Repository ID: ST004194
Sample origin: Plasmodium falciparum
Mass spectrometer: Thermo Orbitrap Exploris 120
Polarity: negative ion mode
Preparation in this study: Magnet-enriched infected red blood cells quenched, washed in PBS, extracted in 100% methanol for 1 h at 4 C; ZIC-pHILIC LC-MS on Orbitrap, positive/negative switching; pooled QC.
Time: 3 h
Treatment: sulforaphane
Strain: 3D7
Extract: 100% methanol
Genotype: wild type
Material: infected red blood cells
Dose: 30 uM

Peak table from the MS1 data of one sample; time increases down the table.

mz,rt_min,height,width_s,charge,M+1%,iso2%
309.171,2.29,7.9e4,9,-,-,-
85.501,2.30,5.5e5,5,-,-,-
306.219,2.30,2.7e5,19,-,-,-
783.520,2.30,2.4e5,12,-,-,-
765.472,2.30,1.8e5,9,1,42,-
400.253,2.30,1.8e5,19,-,-,-
847.444,2.30,1.5e5,11,1,71,-
389.270,2.30,1.1e5,22,-,-,-
845.428,2.30,7.6e4,7,-,-,-
462.257,2.30,7.4e4,11,-,-,-
514.334,2.32,7.5e5,11,1,13,-
85.837,2.32,4.4e5,11,-,-,-
88.392,2.32,4.1e5,11,-,-,-
757.504,2.32,4.1e5,10,-,-,-
460.297,2.32,3.3e5,10,2,43,-
909.551,2.32,2.4e5,10,-,-,-
479.320,2.32,2.0e5,12,-,-,-
85.277,2.32,1.9e5,8,-,-,-
88.503,2.32,1.7e5,11,-,-,-
755.488,2.32,1.4e5,11,-,-,-
817.503,2.32,1.4e5,11,1,40,-
295.182,2.32,1.2e5,8,-,-,-
563.505,2.32,1.0e5,4,-,-,-
495.323,2.32,9.6e4,14,-,-,-
328.155,2.32,9.5e4,16,-,-,-
307.166,2.32,9.3e4,9,-,-,-
481.333,2.32,9.2e4,10,-,-,-
450.257,2.32,8.7e4,7,2,69,-
88.727,2.32,8.1e4,7,-,-,-
342.135,2.32,8.0e4,8,-,-,-
705.507,2.32,7.5e4,5,-,-,-
86.061,2.33,7.1e5,11,-,-,-
473.283,2.33,5.5e5,11,1,37,-
82.946,2.33,3.7e5,10,-,-,-
917.641,2.33,3.6e5,14,1,70,-
819.519,2.33,3.4e5,12,1,76,-
781.505,2.33,3.1e5,8,-,-,-
493.336,2.33,2.9e5,9,1,40,-
653.301,2.33,2.5e5,12,1,32,-
459.289,2.33,2.5e5,10,2,60,-
858.523,2.33,2.4e5,14,-,-,-
85.613,2.33,2.4e5,11,-,-,-
293.196,2.33,2.1e5,21,-,-,-
82.611,2.33,2.1e5,10,-,-,-
881.520,2.33,1.8e5,16,1,63,-
88.616,2.33,1.8e5,8,-,-,-
446.281,2.33,1.8e5,7,2,62,-
717.470,2.33,1.7e5,7,1,38,-
86.172,2.33,1.5e5,11,-,-,-
741.472,2.33,1.5e5,12,1,50,-
475.265,2.33,1.5e5,12,-,-,-
83.281,2.33,1.4e5,11,-,-,-
427.285,2.33,1.3e5,9,-,-,-
727.529,2.33,1.2e5,10,-,-,-
189.132,2.33,1.0e5,9,-,-,-
474.758,2.33,9.9e4,10,-,-,-
85.389,2.33,8.9e4,6,-,-,-
88.168,2.33,8.7e4,7,-,-,-
596.472,2.33,7.9e4,9,-,-,-
832.514,2.35,5.5e5,12,-,-,-
884.538,2.35,3.8e5,15,-,-,-
86.173,2.35,2.3e5,32,-,-,-
403.753,2.35,2.2e5,12,2,60,-
731.487,2.35,2.2e5,11,1,62,-
830.498,2.35,2.0e5,14,-,-,-
691.492,2.35,1.6e5,16,1,56,-
463.265,2.35,1.3e5,8,-,-,-
421.227,2.35,1.3e5,19,-,-,-
785.534,2.35,1.2e5,7,-,-,-
470.281,2.35,1.1e5,11,-,-,-
238.128,2.35,9.0e4,26,-,-,-
527.305,2.35,7.8e4,9,-,-,-
458.280,2.35,7.3e4,8,-,-,-
833.518,2.36,7.4e5,13,-,-,-
885.550,2.36,6.5e5,20,1,53,-
90.060,2.36,3.5e5,5,-,-,-
721.503,2.36,3.0e5,19,-,-,-
911.566,2.36,2.6e5,17,1,49,-
831.503,2.36,2.5e5,14,-,-,-
855.503,2.36,2.4e5,12,1,52,-
455.280,2.36,2.0e5,11,-,-,-
471.289,2.36,1.7e5,6,2,36,-
854.498,2.36,1.6e5,10,-,-,-
367.224,2.36,1.5e5,15,-,-,-
461.249,2.36,1.4e5,7,-,-,-
390.745,2.36,1.1e5,13,-,-,-
888.569,2.36,8.0e4,10,-,-,-
585.453,2.36,7.9e4,12,-,-,-
471.275,2.36,7.9e4,10,-,-,-
469.333,2.36,7.2e4,6,-,-,-
392.761,2.38,3.2e5,14,-,-,-
391.753,2.38,2.0e5,10,2,52,-
87.393,2.38,1.9e5,19,-,-,-
724.501,2.38,1.8e5,15,-,-,-
393.769,2.38,1.6e5,13,-,-,-
555.442,2.38,1.5e5,11,-,-,-
417.769,2.38,1.4e5,16,-,-,-
622.488,2.38,1.2e5,20,-,-,-
86.285,2.38,1.1e5,35,-,-,-
87.169,2.38,1.0e5,11,-,-,-
307.212,2.38,9.7e4,15,-,-,-
382.206,2.38,8.5e4,15,-,-,-
780.483,2.39,4.4e5,15,1,40,-
416.761,2.39,2.0e5,12,2,69,-
474.257,2.39,1.6e5,12,-,-,-
719.466,2.39,1.5e5,9,1,51,-
89.836,2.39,1.5e5,14,-,-,-
92.726,2.39,1.2e5,12,-,-,-
383.353,2.39,1.2e5,17,-,-,-
910.554,2.39,1.1e5,19,-,-,-
77.478,2.39,9.7e4,8,-,-,-
227.092,2.39,9.6e4,7,-,-,-
883.535,2.41,7.0e5,16,-,-,-
863.566,2.41,6.6e5,44,1,52,15
404.761,2.41,5.9e5,15,2,62,-
857.519,2.41,5.1e5,15,-,-,-
90.060,2.41,3.7e5,13,-,-,-
721.482,2.41,3.4e5,12,1,39,-
655.422,2.41,2.8e5,10,1,60,-
756.482,2.41,2.7e5,13,1,29,-
790.554,2.41,1.6e5,11,-,-,-
887.561,2.41,1.6e5,19,-,-,-
90.171,2.41,1.6e5,16,-,-,-
353.200,2.41,1.1e5,15,-,-,-
457.296,2.41,1.0e5,10,-,-,-
93.021,2.41,9.6e4,26,-,-,-
92.838,2.41,9.2e4,9,-,-,-
327.291,2.41,9.0e4,4,-,-,-
87.505,2.41,8.4e4,12,-,-,-
849.550,2.41,7.5e4,6,-,-,-
355.322,2.41,7.0e4,10,-,-,-
723.497,2.42,4.5e5,20,-,-,-
695.466,2.42,4.5e5,11,1,43,-
400.289,2.42,1.4e5,10,-,-,-
379.753,2.42,1.2e5,15,-,-,-
395.244,2.42,1.1e5,12,-,-,-
671.466,2.44,6.6e5,19,1,39,-
777.522,2.44,5.2e5,10,1,46,-
791.537,2.44,3.9e5,11,-,-,-
697.482,2.44,3.7e5,25,1,45,-
393.263,2.44,1.8e5,14,-,-,-
725.513,2.44,1.1e5,14,-,-,-
675.488,2.44,1.0e5,16,-,-,-
418.270,2.44,8.7e4,10,-,-,-
396.218,2.46,1.9e5,31,-,-,-
309.175,2.46,1.3e5,12,-,-,-
989.673,2.46,8.1e4,5,-,-,-
76.970,2.46,7.6e4,18,-,-,-
789.549,2.47,7.6e5,63,-,-,-
693.450,2.47,9.9e4,14,-,-,-
403.249,2.47,9.8e4,15,-,-,-
631.495,2.49,1.0e5,8,-,-,-
717.486,2.50,2.8e5,12,-,-,-
749.490,2.50,1.7e5,9,-,-,-
132.929,2.50,1.5e5,56,-,-,-
479.374,2.50,1.3e5,35,-,-,-
327.181,2.50,1.1e5,11,-,-,-
266.151,2.50,9.6e4,16,-,-,-
576.957,2.50,7.9e4,15,-,-,-
763.511,2.52,7.2e5,46,-,-,-
393.241,2.52,1.2e5,15,-,-,-
814.553,2.52,7.8e4,13,-,-,-
317.139,2.53,2.8e5,26,-,-,-
649.505,2.53,9.1e4,5,-,-,-
337.206,2.53,9.1e4,8,-,-,-
508.474,2.55,2.7e5,46,-,-,-
715.471,2.55,1.8e5,22,-,-,-
596.903,2.55,6.7e4,5,-,-,-
249.150,2.58,7.1e5,23,1,19,-
512.308,2.58,6.7e5,33,-,-,-
297.153,2.58,6.3e5,30,-,-,-
265.148,2.58,5.8e5,29,-,-,-
778.560,2.58,1.9e5,49,-,-,-
627.464,2.58,1.3e5,9,-,-,-
540.999,2.58,1.2e5,9,-,-,-
562.942,2.58,1.2e5,22,-,-,-
93.618,2.58,1.0e5,40,-,-,-
467.311,2.58,7.6e4,6,-,-,-
866.556,2.59,6.1e5,36,-,-,-
841.544,2.59,5.2e5,35,-,-,-
277.145,2.59,2.3e5,10,-,-,-
562.521,2.59,1.8e5,53,-,-,-
313.079,2.59,1.6e5,37,-,-,-
555.442,2.59,1.5e5,20,-,-,-
281.258,2.59,1.3e5,6,-,-,-
710.477,2.59,1.3e5,42,-,-,-
546.929,2.59,1.1e5,7,-,-,-
417.263,2.59,9.0e4,5,-,-,-
165.041,2.61,3.1e5,134,-,-,-
645.451,2.61,1.2e5,25,-,-,-
509.477,2.61,1.2e5,21,-,-,-
658.477,2.61,1.1e5,27,-,-,-
189.132,2.61,7.5e4,5,-,-,-
93.021,2.61,7.0e4,6,-,-,-
683.490,2.62,3.1e5,28,-,-,-
484.276,2.62,2.2e5,19,-,-,-
633.474,2.62,1.7e5,29,-,-,-
255.226,2.62,1.6e5,9,-,-,-
789.528,2.62,9.5e4,21,-,-,-
461.364,2.62,7.9e4,13,-,-,-
711.521,2.64,2.5e5,35,1,60,-
514.965,2.64,1.5e5,42,-,-,-
661.542,2.64,1.2e5,22,-,-,-
199.145,2.64,9.3e4,5,-,-,-
285.134,2.64,9.1e4,6,-,-,-
685.505,2.65,7.2e5,30,-,-,-
337.311,2.65,9.9e4,26,-,-,-
736.531,2.65,9.2e4,10,-,-,-
534.489,2.67,3.6e5,44,1,42,-
895.590,2.67,2.2e5,23,-,-,-
498.952,2.67,1.9e5,24,-,-,-
196.984,2.67,1.9e5,58,-,-,-
512.968,2.67,1.6e5,28,-,-,-
522.489,2.67,1.6e5,28,-,-,-
631.495,2.67,1.5e5,10,-,-,-
636.529,2.67,1.5e5,34,-,-,-
649.505,2.67,1.3e5,37,-,-,-
464.991,2.67,1.2e5,8,-,-,-
539.524,2.67,1.1e5,23,-,-,-
854.555,2.67,1.1e5,20,-,-,-
548.926,2.67,1.1e5,16,-,-,-
509.289,2.68,4.1e5,30,1,30,-
255.224,2.68,2.8e5,11,-,-,-
657.474,2.68,2.7e5,24,-,-,-
309.222,2.68,2.4e5,32,-,-,-
311.238,2.68,2.0e5,27,-,-,-
686.477,2.68,1.7e5,36,-,-,-
805.544,2.68,1.3e5,26,-,-,-
657.510,2.68,1.2e5,37,-,-,-
691.493,2.68,1.2e5,11,-,-,-
351.327,2.68,1.0e5,8,-,-,-
516.962,2.68,9.7e4,16,-,-,-
564.939,2.68,7.5e4,14,-,-,-
195.139,2.70,3.6e5,14,-,-,-
90.952,2.70,3.0e5,18,-,-,-
85.725,2.70,2.6e5,14,-,-,-
327.233,2.70,2.6e5,23,-,-,-
655.495,2.70,2.2e5,32,-,-,-
367.358,2.70,2.1e5,17,-,-,-
790.523,2.70,1.9e5,36,-,-,-
681.510,2.70,1.6e5,38,-,-,-
298.247,2.70,1.5e5,35,-,-,-
629.479,2.70,1.4e5,26,-,-,-
741.503,2.70,1.3e5,7,-,-,-
534.910,2.70,1.3e5,23,-,-,-
532.913,2.70,9.9e4,9,-,-,-
634.477,2.70,8.0e4,5,-,-,-
635.490,2.71,6.7e5,40,-,-,-
867.559,2.71,3.8e5,34,-,-,-
633.510,2.71,2.7e5,21,1,40,-
225.186,2.71,1.8e5,25,-,-,-
526.984,2.71,1.6e5,28,-,-,-
84.948,2.71,1.4e5,50,-,-,-
639.512,2.71,1.2e5,12,-,-,-
684.462,2.71,1.1e5,19,-,-,-
307.264,2.71,1.1e5,48,-,-,-
497.289,2.71,1.0e5,11,-,-,-
304.236,2.73,6.1e5,38,-,-,-
330.252,2.73,2.5e5,29,-,-,-
500.949,2.73,1.8e5,21,-,-,-
222.158,2.73,1.7e5,20,-,-,-
283.274,2.73,1.6e5,18,-,-,-
281.257,2.73,1.5e5,25,-,-,-
248.080,2.73,1.4e5,20,-,-,-
803.563,2.73,1.2e5,35,-,-,-
331.264,2.73,1.1e5,18,-,-,-
481.004,2.73,1.0e5,17,-,-,-
896.603,2.74,4.4e5,48,-,-,-
285.271,2.74,4.1e5,31,-,-,-
220.147,2.74,2.9e5,13,-,-,-
295.228,2.74,2.6e5,34,-,-,-
297.280,2.74,2.4e5,21,-,-,-
221.082,2.74,2.1e5,43,-,-,-
237.109,2.74,2.1e5,22,-,-,-
709.505,2.74,1.7e5,26,-,-,-
255.224,2.76,2.7e5,10,-,-,-
609.510,2.76,1.9e5,44,-,-,-
513.310,2.76,1.4e5,26,-,-,-
239.202,2.76,1.0e5,22,-,-,-
638.509,2.77,6.8e5,48,-,-,-
660.493,2.77,3.8e5,29,-,-,-
686.509,2.77,3.5e5,27,-,-,-
255.242,2.77,3.0e5,26,-,-,-
255.240,2.77,2.2e5,26,-,-,-
752.524,2.77,1.7e5,56,-,-,-
225.124,2.77,1.3e5,15,-,-,-
656.498,2.77,1.2e5,20,-,-,-
153.992,2.77,1.1e5,7,-,-,-
537.508,2.79,5.3e5,48,-,-,-
267.233,2.79,4.7e5,31,-,-,-
257.240,2.79,4.4e5,27,-,-,-
636.493,2.79,3.3e5,32,-,-,-
897.606,2.79,3.0e5,35,1,38,-
250.145,2.79,2.8e5,29,-,-,-
295.264,2.79,2.0e5,15,-,-,-
790.560,2.79,1.9e5,44,-,-,-
653.479,2.79,1.2e5,26,-,-,-
479.007,2.79,1.1e5,13,-,-,-
688.493,2.80,5.0e5,48,-,-,-
302.221,2.80,5.0e5,32,-,-,-
635.526,2.80,4.1e5,35,-,-,-
832.571,2.80,4.0e5,36,1,55,-
90.952,2.80,3.7e5,34,-,-,-
804.540,2.80,2.8e5,18,-,-,-
254.221,2.80,2.7e5,25,-,-,-
659.526,2.80,2.3e5,33,-,-,-
564.536,2.80,2.1e5,55,-,-,-
830.556,2.80,1.5e5,20,-,-,-
824.583,2.80,1.5e5,45,-,-,-
313.181,2.80,1.3e5,26,-,-,-
96.009,2.80,8.8e4,11,-,-,-
295.183,2.82,3.2e5,13,-,-,-
728.524,2.82,2.7e5,48,-,-,-
82.057,2.82,1.6e5,53,-,-,-
713.536,2.82,1.4e5,38,-,-,-
73.029,2.82,1.4e5,8,-,-,-
623.490,2.82,1.2e5,26,-,-,-
93.842,2.82,1.2e5,43,-,-,-
311.223,2.82,1.1e5,35,-,-,-
81.833,2.82,8.4e4,17,-,-,-
804.577,2.83,5.8e5,48,-,-,-
611.526,2.83,4.7e5,43,-,-,-
687.522,2.83,4.1e5,25,-,-,-
336.327,2.83,3.7e5,51,-,-,-
270.252,2.83,3.2e5,28,-,-,-
388.155,2.83,2.9e5,40,-,-,-
609.474,2.83,1.6e5,42,-,-,-
684.493,2.83,1.6e5,35,-,-,-
641.516,2.83,1.4e5,32,-,-,-
309.280,2.83,1.4e5,36,-,-,-
339.327,2.83,1.3e5,34,-,-,-
250.153,2.83,1.2e5,13,-,-,-
627.463,2.83,9.5e4,6,-,-,-
400.254,2.83,8.3e4,7,-,-,-
817.544,2.85,6.6e5,34,-,-,-
873.606,2.85,2.7e5,41,-,-,-
802.560,2.85,2.2e5,33,-,-,-
600.324,2.85,2.0e5,27,-,-,-
525.303,2.85,1.9e5,10,-,-,-
283.275,2.85,1.8e5,14,-,-,-
662.536,2.85,1.6e5,18,-,-,-
281.259,2.85,1.6e5,26,-,-,-
826.561,2.85,1.3e5,43,-,-,-
419.257,2.85,9.5e4,15,-,-,-
791.565,2.85,9.2e4,10,-,-,-
185.155,2.87,4.5e5,24,-,-,-
538.522,2.87,2.3e5,74,-,-,-
299.259,2.87,2.3e5,28,-,-,-
781.543,2.87,2.1e5,26,-,-,-
750.508,2.87,1.5e5,19,-,-,-
268.236,2.87,1.4e5,21,-,-,-
611.403,2.87,1.3e5,17,-,-,-
374.245,2.88,3.9e5,27,1,31,-
213.186,2.88,3.1e5,22,-,-,-
736.531,2.88,2.1e5,34,-,-,-
98.025,2.88,1.3e5,24,-,-,-
759.574,2.88,1.3e5,26,-,-,-
832.608,2.88,1.2e5,33,-,-,-
337.311,2.88,1.0e5,5,-,-,-
315.197,2.90,2.7e5,24,-,-,-
255.225,2.90,2.3e5,20,-,-,-
201.150,2.90,1.9e5,19,-,-,-
326.307,2.90,1.8e5,45,-,-,-
87.009,2.90,1.4e5,6,-,-,-
91.063,2.90,1.4e5,48,-,-,-
544.268,2.90,9.6e4,20,-,-,-
599.321,2.91,6.2e5,32,-,-,-
91.287,2.91,6.1e5,48,-,-,-
637.541,2.91,5.4e5,44,1,49,-
790.540,2.91,5.0e5,50,-,-,-
894.587,2.91,3.5e5,38,-,-,-
597.305,2.91,1.8e5,30,-,-,-
730.541,2.91,1.8e5,35,-,-,-
789.576,2.91,1.6e5,45,-,-,-
205.123,2.91,1.5e5,21,-,-,-
207.139,2.91,7.5e4,6,-,-,-
522.284,2.93,6.3e5,23,-,-,-
735.530,2.93,3.8e5,43,-,-,-
524.300,2.93,3.7e5,31,-,-,-
780.540,2.93,3.1e5,50,-,-,-
688.524,2.93,1.8e5,44,-,-,-
639.512,2.93,1.4e5,32,-,-,-
719.533,2.93,1.2e5,33,-,-,-
789.528,2.93,9.8e4,29,-,-,-
513.311,2.93,7.8e4,8,-,-,-
699.498,2.94,6.1e5,66,1,45,-
271.228,2.94,2.0e5,35,-,-,-
253.145,2.94,1.6e5,19,-,-,-
128.035,2.94,1.1e5,14,-,-,-
566.552,2.94,1.1e5,26,-,-,-
209.155,2.94,9.1e4,12,-,-,-
805.580,2.96,2.9e5,42,-,-,-
91.398,2.96,1.3e5,45,-,-,-
571.289,2.97,2.0e5,20,-,-,-
520.268,2.97,1.3e5,20,-,-,-
419.257,2.97,1.3e5,20,-,-,-
111.000,2.97,1.2e5,13,-,-,-
169.123,2.97,1.1e5,25,-,-,-
283.256,2.99,3.4e5,6,-,-,-
702.508,2.99,2.8e5,53,-,-,-
